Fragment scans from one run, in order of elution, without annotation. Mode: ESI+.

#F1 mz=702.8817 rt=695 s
158.9648 17
226.9528 66
293.1346 11
362.9240 20
430.9174 100
431.9099 14
498.9042 35
566.8925 33
698.4807 11
698.9938 29
699.4094 13
699.4961 23
700.5170 12
700.5554 12

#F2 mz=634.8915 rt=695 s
137.9651 21
158.9631 77
191.0771 23
226.9529 100
262.1444 21
362.9295 87
363.9315 23
430.9142 71
431.9214 22
569.3091 56
591.2922 26
631.4457 23
632.5762 26
634.8904 32

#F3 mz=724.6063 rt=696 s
158.9683 26
217.1076 22
226.9497 25
227.1992 95
247.1997 23
463.3394 24
495.5670 22
522.5957 21
657.3773 26
685.4351 100
721.5040 26
722.4927 46
722.5351 27
723.0199 23

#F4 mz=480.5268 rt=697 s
127.1540 32
228.2393 42
243.1302 32
244.3013 31
256.2635 38
257.2666 30
268.2744 30
284.2955 33
312.3287 39
377.3733 29
439.2759 36
441.3016 100
442.3062 56
478.3369 31

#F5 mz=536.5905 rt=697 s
129.9900 36
219.1082 34
226.9520 47
252.2804 32
262.2480 42
265.9620 100
276.2027 34
284.2962 79
296.2905 34
326.2078 33
467.2913 34
493.5716 35
516.4464 48
534.4549 80

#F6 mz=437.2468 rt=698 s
135.0011 67
165.0192 78
185.1467 76
215.1151 68
222.2740 73
231.0992 76
232.9784 81
253.8917 79
275.1324 86
300.9911 68
301.1085 71
349.2117 71
434.3853 68
435.2505 100

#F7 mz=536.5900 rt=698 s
184.9274 33
200.9542 50
226.9518 40
265.9641 52
266.2025 32
284.2563 31
310.2050 39
453.2137 34
465.1090 33
488.4557 36
494.5319 35
508.8133 31
516.4551 43
534.4567 100

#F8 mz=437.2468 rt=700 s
200.0633 39
242.2783 75
300.9730 40
302.9854 41
320.8588 47
371.1684 34
372.1800 50
399.1911 43
406.2250 45
421.3907 37
434.2797 100
435.2473 47
435.4023 86
435.4715 41

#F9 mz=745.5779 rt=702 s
226.9520 30
265.9635 71
294.9597 27
321.2246 29
401.9414 28
469.9287 35
472.8954 38
472.9733 27
608.8775 28
742.5620 28
743.4214 47
743.4427 58
743.4975 27
743.5549 100

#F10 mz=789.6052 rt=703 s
165.0575 42
216.9253 43
226.9542 88
242.9306 53
258.1067 59
301.2223 37
430.9394 48
468.3501 38
517.3585 60
583.8931 49
785.5726 78
787.0217 40
787.5233 41
787.6100 100

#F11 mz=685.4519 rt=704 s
108.0873 7
140.0884 8
195.1028 7
198.9935 7
210.0434 13
249.1369 7
257.1093 8
314.1573 7
379.9200 7
405.1329 10
632.4312 7
683.4335 100
683.5352 10
683.6152 9

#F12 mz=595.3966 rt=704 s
226.9544 100
227.2052 36
243.2550 37
311.2966 49
336.7613 44
430.9190 39
482.5425 38
525.2875 85
526.2952 62
549.5769 34
558.5574 35
592.4667 34
593.3510 37
593.4331 48

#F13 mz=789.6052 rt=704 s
179.0709 36
226.9539 100
311.2931 38
362.9282 38
441.2895 39
493.3769 54
515.3704 37
536.3862 39
554.3873 40
717.6957 37
725.5422 42
786.4738 46
787.4608 40
787.8668 36

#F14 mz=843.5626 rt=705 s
226.9528 17
243.9589 7
364.9263 8
498.9032 7
503.2438 42
504.2438 18
521.2472 10
522.2592 12
565.2433 100
566.2485 17
566.8914 10
568.2455 7
634.8857 7
839.5432 8

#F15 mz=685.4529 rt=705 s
127.0371 8
150.1257 9
226.9523 11
243.9413 10
291.1544 7
293.1371 7
325.0654 7
447.9097 7
594.8929 7
598.8918 7
617.4984 12
664.4738 9
682.5796 8
683.4308 100

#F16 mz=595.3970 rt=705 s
102.1247 39
129.9875 54
173.0823 48
184.1108 50
184.8864 41
226.9487 100
281.2915 43
284.2610 39
331.1746 42
430.9120 60
525.2757 96
526.2950 62
545.8630 41
593.3848 61

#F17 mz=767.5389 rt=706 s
105.0693 12
131.8566 12
226.9517 100
294.9318 11
362.9203 12
430.9092 31
463.3011 11
498.9029 30
543.2615 15
544.2708 12
620.4513 11
634.8715 13
655.3911 28
764.5712 20

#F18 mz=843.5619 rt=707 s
226.9491 21
294.9364 10
492.2063 16
503.2413 55
504.2446 28
515.8860 11
521.2549 17
565.2407 100
566.2446 38
681.6265 11
703.8631 14
839.4985 11
840.5978 11
841.6780 15

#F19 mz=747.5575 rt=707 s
226.9512 21
270.9849 12
276.9393 12
322.1687 12
369.3496 13
375.2100 18
501.7973 13
683.4279 14
684.4205 14
709.3846 13
719.8506 12
743.5620 20
744.5507 18
745.5582 100

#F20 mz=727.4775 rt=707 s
94.0659 17
147.0967 18
226.9499 45
227.2035 18
335.1868 31
362.9264 21
389.2998 30
484.7706 21
657.3428 23
685.4346 100
686.4350 77
687.4391 29
724.5822 29
725.5461 29

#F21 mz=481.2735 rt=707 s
127.1467 28
129.9939 32
150.0190 28
165.1206 31
175.9493 27
252.1717 37
256.2562 27
270.3204 31
315.1502 28
413.2804 34
425.1681 27
436.4632 34
441.2908 100
479.3387 33

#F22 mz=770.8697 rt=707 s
158.9663 49
226.9492 100
362.9283 27
391.2101 25
430.9099 72
494.5766 29
498.8999 56
543.2642 37
634.8711 36
656.3936 34
703.5335 29
703.8608 25
767.5120 92
768.5143 89

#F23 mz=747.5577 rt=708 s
362.9276 12
369.3445 9
430.9195 14
494.5618 11
529.3256 10
613.5532 9
688.2110 9
709.3801 10
743.5537 17
744.2849 9
744.5655 12
744.8228 13
745.4587 9
745.5621 100

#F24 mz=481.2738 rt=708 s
127.1541 24
141.1215 19
188.0741 20
276.1797 18
303.2426 22
324.3241 23
349.1857 17
420.4164 17
433.3267 16
439.1545 18
441.3022 100
442.3002 31
464.3499 18
478.2850 17

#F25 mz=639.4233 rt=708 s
163.0290 57
189.1672 74
199.0998 58
223.0995 76
226.9505 89
283.2654 100
284.2663 93
311.2959 66
520.5791 71
553.2857 60
569.3150 89
634.8943 61
636.4344 65
637.5231 59

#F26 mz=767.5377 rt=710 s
226.9524 100
362.9225 43
401.2626 21
430.9142 70
463.3022 57
464.3224 19
498.9026 73
543.2739 98
544.2737 22
566.8870 48
634.8818 28
655.3976 89
656.3988 48
765.5412 16

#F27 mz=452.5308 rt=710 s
141.1266 78
149.0275 85
174.1396 76
205.8698 85
227.1813 85
242.2878 88
243.0876 85
244.1404 100
247.9293 66
249.8630 63
372.3548 64
382.3189 95
449.3726 75
450.2841 75

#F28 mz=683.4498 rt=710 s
150.1299 62
158.9701 60
245.1114 71
322.1856 54
342.2582 61
412.9319 54
522.5947 80
613.3430 100
618.5131 85
655.7354 59
681.3885 66
681.4319 75
681.5098 89
681.5609 68

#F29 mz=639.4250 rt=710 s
122.0990 82
235.9802 44
255.2258 45
283.2629 100
382.2878 45
407.0457 50
569.3188 85
572.3239 40
594.5854 45
595.5674 60
623.5063 43
635.7214 40
637.3992 55
637.5117 44

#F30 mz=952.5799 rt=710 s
362.9248 33
379.9067 15
430.9142 14
494.5682 17
522.5934 19
523.6140 22
525.2164 18
542.2437 21
543.2241 14
555.1905 22
615.2479 99
616.2479 100
617.2469 24
618.2402 16

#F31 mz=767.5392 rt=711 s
158.9696 19
163.1155 12
226.9521 48
430.9160 21
463.3013 33
464.3062 17
498.9038 27
543.2685 100
544.2732 24
566.8935 28
634.8726 11
655.3949 73
656.4001 27
657.4008 12

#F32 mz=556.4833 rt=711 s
122.1010 33
226.9529 100
231.0843 48
255.2856 37
265.2784 38
422.3813 40
454.7912 38
508.4817 38
510.9209 48
520.3414 36
535.5278 55
553.4611 36
554.4310 46
554.5505 49

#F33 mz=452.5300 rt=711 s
137.1109 39
155.0675 40
156.9863 38
175.0226 47
228.2799 45
256.3008 100
313.9946 37
393.2026 43
406.9526 38
411.2952 41
449.2790 37
450.2791 69
450.3255 44
450.4378 36

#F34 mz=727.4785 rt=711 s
130.1604 29
209.0449 33
226.9610 40
259.1150 33
299.1646 36
471.3136 31
524.9221 32
574.5146 29
591.4977 29
685.4413 100
686.4336 51
686.5734 42
725.2411 29
725.5511 50

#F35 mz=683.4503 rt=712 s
150.1282 100
347.2181 81
362.9460 75
372.1736 80
379.9215 91
431.2697 74
462.2987 99
476.2901 87
494.5570 81
566.9186 78
618.5070 75
679.5556 93
680.7724 75
681.3998 99

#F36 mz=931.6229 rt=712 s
226.9529 48
492.2487 100
534.2584 68
535.2615 56
551.2302 59
579.2653 88
587.2234 52
593.2761 56
607.2557 78
636.2955 53
653.2851 54
844.5852 59
871.5769 47
885.5527 58

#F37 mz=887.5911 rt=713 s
532.2425 26
533.2573 31
549.2509 36
550.2545 16
551.2557 20
591.2554 42
592.2692 25
606.2808 34
607.2897 100
608.2875 51
609.2679 96
610.2754 64
612.2997 15
885.5858 58

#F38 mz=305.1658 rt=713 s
133.1052 34
166.1971 25
177.1586 28
217.1072 28
243.1304 27
257.2094 30
265.9138 34
273.9424 33
293.1958 23
301.1362 23
303.1137 36
303.1418 100

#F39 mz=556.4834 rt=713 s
148.9640 71
255.2951 79
263.2578 70
264.2616 61
265.9636 100
352.3945 63
470.2729 61
528.5157 81
535.5247 84
553.2976 79
553.3519 78
553.6046 70
553.9017 90
554.8708 64

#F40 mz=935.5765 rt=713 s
226.9513 100
503.2426 53
504.2511 68
522.5987 80
534.2586 88
535.2271 53
535.2787 64
551.2579 68
579.2603 100
580.2645 58
607.2554 62
932.6013 52
933.5687 56
933.6055 86

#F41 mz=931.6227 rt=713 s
226.9520 86
460.2303 50
494.5562 58
503.2393 50
504.2484 75
534.2602 89
551.2709 40
552.2298 49
565.2521 46
579.2576 100
580.2597 43
608.2586 53
637.2955 41
870.5646 55

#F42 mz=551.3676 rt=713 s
107.9692 31
158.9719 50
181.0891 30
254.2861 37
257.1073 34
263.2695 32
265.9677 34
266.2384 33
481.2672 100
534.5228 58
535.5292 33
549.3773 52
549.4901 45
549.5903 32

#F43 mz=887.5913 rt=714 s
226.9498 23
494.5661 27
533.2531 24
549.2524 29
591.2584 26
592.2640 24
606.2842 27
607.2914 87
608.2583 34
608.2942 45
609.2714 93
610.2747 46
611.2726 28
885.5874 100

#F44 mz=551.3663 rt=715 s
108.0869 38
244.1207 42
254.2869 43
262.2545 44
264.2712 57
311.7028 36
350.9460 39
481.2608 100
503.4453 36
511.8511 34
516.5131 71
534.5102 77
548.3741 57
549.4802 40

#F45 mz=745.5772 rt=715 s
149.1678 41
227.0047 79
363.0049 38
431.0119 46
440.4734 32
471.0380 36
613.4793 42
703.5754 31
741.6083 34
741.8658 31
742.7374 32
743.5902 78
743.7231 100
743.7726 72

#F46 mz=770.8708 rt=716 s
158.9960 32
227.0043 100
242.2554 20
363.0115 26
431.0074 47
463.4221 21
499.0139 29
543.3923 31
567.0183 71
703.0160 23
706.0320 19
722.6786 23
767.6957 63
768.6953 62

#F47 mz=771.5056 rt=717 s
227.0051 100
363.0103 25
375.2932 16
389.2936 13
431.0115 43
463.4087 20
499.0181 37
544.3866 22
567.0126 29
756.7325 15
767.6915 49
768.6971 21
769.6950 18
769.7366 24

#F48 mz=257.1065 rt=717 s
147.1356 72
173.1479 84
177.8164 98
189.1263 76
207.2660 80
211.2529 100
255.2575 98

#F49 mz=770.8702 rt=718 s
158.9623 21
174.1488 15
226.9520 100
347.2644 15
362.9242 31
430.9135 33
431.9111 17
498.8980 29
543.2720 20
566.8880 23
754.5479 16
767.5194 15
768.5279 29
768.6211 16

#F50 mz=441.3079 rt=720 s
122.0962 61
170.1834 87
214.2575 66
226.9553 60
234.9958 78
268.9653 60
286.2051 70
304.2024 57
348.2560 63
416.2601 63
438.2389 100
439.1486 84
439.2351 99
439.7802 64

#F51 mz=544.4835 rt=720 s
120.9884 89
375.2844 87
385.1233 91
441.3083 95
475.1819 85
479.1961 96
489.2509 76
498.3016 95
502.6550 100
507.8028 78
523.5309 82
542.3202 82
542.4608 82
542.8176 93

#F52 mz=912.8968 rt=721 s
226.9473 14
362.9339 13
494.5664 100
495.5681 30
496.5695 16
552.2634 15
631.2514 25
638.2990 14
639.2750 28
840.5507 12
899.5621 15
909.5484 35
909.6293 16
910.5536 24

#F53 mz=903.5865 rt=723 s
227.0535 51
487.4675 15
515.4750 33
520.4789 13
547.5203 13
548.5270 14
575.5242 100
576.5294 39
635.1581 26
661.5995 86
662.6033 40
703.1959 17
771.1918 19
901.9874 20

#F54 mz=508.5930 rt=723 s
155.1440 22
264.2285 20
371.3355 25
411.8275 22
417.9324 23
437.4342 54
442.4622 20
463.4830 23
469.5247 23
474.6829 26
492.7024 100
493.7133 46
494.7086 23
506.7547 27

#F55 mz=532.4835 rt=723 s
159.0386 43
166.1565 37
176.0348 36
176.1722 36
184.1564 40
217.1991 42
227.0571 100
304.9377 38
365.1106 45
529.5572 43
530.0612 100
530.6041 44
530.7371 43
530.7678 40

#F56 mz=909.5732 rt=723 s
227.0569 70
431.1048 22
494.7892 100
495.7895 21
539.4861 19
541.5109 15
588.5132 24
631.5332 30
635.1627 21
663.6026 21
839.8799 19
905.9800 22
906.9755 16
907.9354 22

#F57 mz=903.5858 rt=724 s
227.0046 23
431.0108 14
459.3235 18
515.3588 25
516.3596 17
575.3960 64
576.4031 32
606.4098 16
661.4507 100
662.4552 38
663.4630 14
871.7294 17
872.7321 12
901.7930 21

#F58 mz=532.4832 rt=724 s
227.0015 100
259.1376 25
260.2696 24
284.3563 43
289.7890 24
363.0179 24
363.2373 22
372.4526 27
419.3157 27
431.0179 27
500.8876 23
529.5633 26
529.9380 61
530.7132 23

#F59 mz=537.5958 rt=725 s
122.1297 36
130.0201 41
135.0383 34
189.1302 35
266.0226 66
269.0176 35
459.0532 41
469.5025 43
507.4182 44
520.6255 37
534.5990 100
535.4443 51
535.4986 42
535.5876 55

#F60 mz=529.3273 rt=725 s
195.1405 37
227.0043 100
257.0287 45
260.1444 58
281.9497 40
303.2655 38
363.0119 75
463.5238 41
497.9348 44
501.5782 42
526.4056 78
526.6638 48
527.4212 55
527.5045 41

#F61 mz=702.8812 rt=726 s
158.9646 17
226.9509 54
294.9384 9
362.9238 23
430.9133 100
432.9156 9
498.9018 34
566.8858 23
634.8755 8
699.3959 10
699.4676 18
699.6070 8
700.5321 16
700.6245 13

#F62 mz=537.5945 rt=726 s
158.9593 75
226.2479 47
245.0940 50
249.8140 56
265.9640 100
271.3324 53
282.3128 59
331.9830 63
363.7898 52
401.9330 78
469.9082 52
472.7896 53
535.3290 93
535.4752 71

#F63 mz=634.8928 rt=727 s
158.9661 32
226.9523 66
227.9539 11
311.2914 18
362.9277 70
430.9145 100
431.9174 17
498.8980 19
566.8978 10
569.3141 24
618.4323 14
631.5118 43
632.3778 15
632.5199 14

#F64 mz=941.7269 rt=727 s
226.9508 76
265.9619 43
335.2208 46
494.5680 100
495.5706 40
508.5776 38
509.5984 49
522.5916 45
523.5985 54
565.2725 55
569.2341 42
663.2803 46
673.8971 36
920.5778 33

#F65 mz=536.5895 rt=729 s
130.0202 34
159.0350 37
165.0562 34
188.1546 35
225.0954 36
227.0093 48
257.3060 33
266.0290 100
507.4335 36
519.6306 57
521.5718 41
534.4960 56
534.6108 53
534.7390 33

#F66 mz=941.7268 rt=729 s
159.0024 39
227.0054 73
494.6751 30
499.0223 44
522.7161 100
537.3527 33
565.4211 45
587.4140 47
629.6215 31
635.0355 35
663.4351 53
664.4493 36
771.0275 43
886.7701 36

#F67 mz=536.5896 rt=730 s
266.0897 100
287.2828 21
303.2972 28
335.2102 20
363.3883 20
393.3505 24
402.1280 22
454.4181 21
464.7389 21
493.5158 21
502.6775 22
505.4792 27
533.1153 23
534.7018 31

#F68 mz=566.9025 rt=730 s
159.0412 28
177.2142 13
227.0601 100
228.0760 12
363.1020 63
364.0995 15
431.1174 31
510.8010 14
511.8036 16
520.8253 15
522.8090 21
564.7835 14
564.8702 16
566.9001 29

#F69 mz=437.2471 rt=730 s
123.0981 33
193.1820 31
204.1806 25
232.0881 31
235.1635 31
253.2554 29
301.3317 31
322.0170 24
325.7816 35
374.4470 26
394.4842 28
402.9409 25
434.4945 100
435.4189 25

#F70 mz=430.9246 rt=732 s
91.0305 5
125.1693 4
152.1394 5
159.0397 11
217.2111 5
227.0611 100
305.1096 5
319.0173 4
327.3537 4
363.1017 6
374.4553 5
415.4984 5
427.4453 4
429.3443 8

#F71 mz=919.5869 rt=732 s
227.0613 90
477.4956 57
507.5189 56
563.5314 80
564.5394 63
578.5681 81
591.5378 76
604.5584 65
622.5759 74
623.5845 81
624.5836 100
639.5919 63
641.5959 56
918.0365 84

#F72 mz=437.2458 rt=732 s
141.1867 58
159.0379 64
184.9727 57
227.0645 100
252.9930 76
305.1236 63
317.3701 70
351.0512 61
363.0323 67
370.3802 58
371.3412 58
372.3477 67
389.4648 82
435.4815 84

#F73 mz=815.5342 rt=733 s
123.1536 39
130.0547 37
150.1986 65
151.1519 36
160.1973 37
227.0612 100
411.3917 37
494.7970 64
534.5082 49
542.1105 39
591.7873 49
702.7524 39
729.7601 45
813.9327 40

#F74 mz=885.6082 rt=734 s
227.0615 15
494.8005 12
495.8047 15
533.5109 38
534.5119 17
591.5408 13
592.5549 12
606.5782 30
607.5822 100
608.5852 49
609.5690 37
610.5674 20
611.5790 17
827.9478 13

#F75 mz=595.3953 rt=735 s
134.8232 25
182.2062 24
227.0625 47
274.2650 26
363.1020 58
494.7941 44
530.5236 25
550.8481 24
557.7408 26
564.5959 26
593.5934 27
593.6398 39
593.6823 43
593.8006 100

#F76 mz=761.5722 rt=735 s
227.0628 68
278.8224 47
375.3922 47
522.8274 42
529.6942 41
542.6066 42
614.0795 40
694.8068 42
695.2737 50
757.9664 61
759.1909 42
759.8096 56
759.9305 100
760.0583 40

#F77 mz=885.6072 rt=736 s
159.0389 20
494.8017 22
515.4961 13
525.5844 12
533.5098 37
534.5190 28
536.5090 13
592.5399 16
606.5725 73
607.5817 100
608.5839 55
609.5682 29
610.5714 29
611.5672 18

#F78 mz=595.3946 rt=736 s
184.2294 32
227.0696 42
266.0772 32
336.4184 31
365.3725 32
417.4446 30
428.4218 31
437.4492 31
511.5125 29
525.5448 100
526.5519 34
547.5440 34
592.6483 30
593.8050 74

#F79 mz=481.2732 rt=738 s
149.0989 20
159.0457 19
227.0619 16
297.0501 17
302.3596 16
398.3569 16
438.6764 17
439.3620 18
440.5350 18
441.5111 100
442.3568 19
442.5144 27
464.7145 16
478.5186 19

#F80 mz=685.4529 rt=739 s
122.1574 7
150.1985 8
159.0372 8
201.0508 5
209.1394 6
227.0690 13
295.0948 5
363.1086 6
481.9254 5
497.1790 6
682.8350 8
682.9754 5
683.7615 100
683.8777 8

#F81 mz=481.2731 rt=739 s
173.1657 27
184.1943 28
185.1274 23
199.1954 24
414.4653 23
441.5090 100
442.5252 29
446.5037 27
451.9622 25
461.1476 26
478.7703 28
479.4598 23
479.4945 41
479.5330 24

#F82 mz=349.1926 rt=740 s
130.0571 77
160.2097 74
195.1571 59
202.1387 99
218.2773 89
237.2841 55
246.2518 67
283.0958 83
306.2898 68
311.2699 70
347.3243 88
347.4228 100

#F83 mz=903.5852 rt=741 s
227.0610 76
245.2231 41
295.0798 29
460.4468 24
503.4806 26
567.1600 26
592.5568 23
607.5568 24
623.5892 26
661.6165 62
839.8972 37
851.9102 24
852.9300 23
901.9886 100

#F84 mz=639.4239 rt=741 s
171.1471 57
214.2211 57
227.0581 76
301.3637 56
363.1022 59
367.3954 52
391.4041 56
473.3696 61
553.5842 58
569.5881 100
570.6369 88
598.6861 53
636.8757 54
637.7355 75

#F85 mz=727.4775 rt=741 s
685.7663 100
686.7702 44
687.7706 15

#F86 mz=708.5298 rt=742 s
383.3277 4
439.4170 17
440.4219 6
495.5071 58
496.5119 20
497.5097 4
551.5966 31
552.5995 14
553.6047 3
607.6860 11
608.6894 5
663.7769 100
664.7796 36
665.7850 10

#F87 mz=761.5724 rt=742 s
184.9873 44
217.2036 34
227.0609 67
381.3441 34
393.4221 34
426.4855 32
431.1178 54
495.8195 35
542.7296 36
663.7666 41
686.7728 34
757.9377 58
758.9599 33
759.9401 100

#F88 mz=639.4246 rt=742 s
141.1190 59
159.0499 85
207.2020 67
227.0631 98
244.0652 68
371.3405 100
431.1095 75
439.1886 74
492.7575 59
505.1786 84
505.7021 75
568.5920 84
569.5793 80
637.7185 85

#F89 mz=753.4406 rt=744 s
94.1107 18
133.0548 6
159.0417 11
323.2741 7
419.9636 7
423.4616 8
424.9793 6
479.5186 6
501.5678 8
685.7675 100
686.7754 41
686.9178 7
687.7733 10
751.9223 8

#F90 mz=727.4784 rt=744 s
685.7686 100
686.7720 38
687.7745 11

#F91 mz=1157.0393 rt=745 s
227.0628 10
363.0996 4
494.8061 100
495.8076 45
496.8107 10

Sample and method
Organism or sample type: Cyanobacteria
Mass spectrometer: maXis
Preparation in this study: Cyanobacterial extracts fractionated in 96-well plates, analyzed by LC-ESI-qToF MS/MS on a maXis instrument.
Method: LC-ESI-qToF MS/MS, maXis
Title: Cyanobacteria
Repository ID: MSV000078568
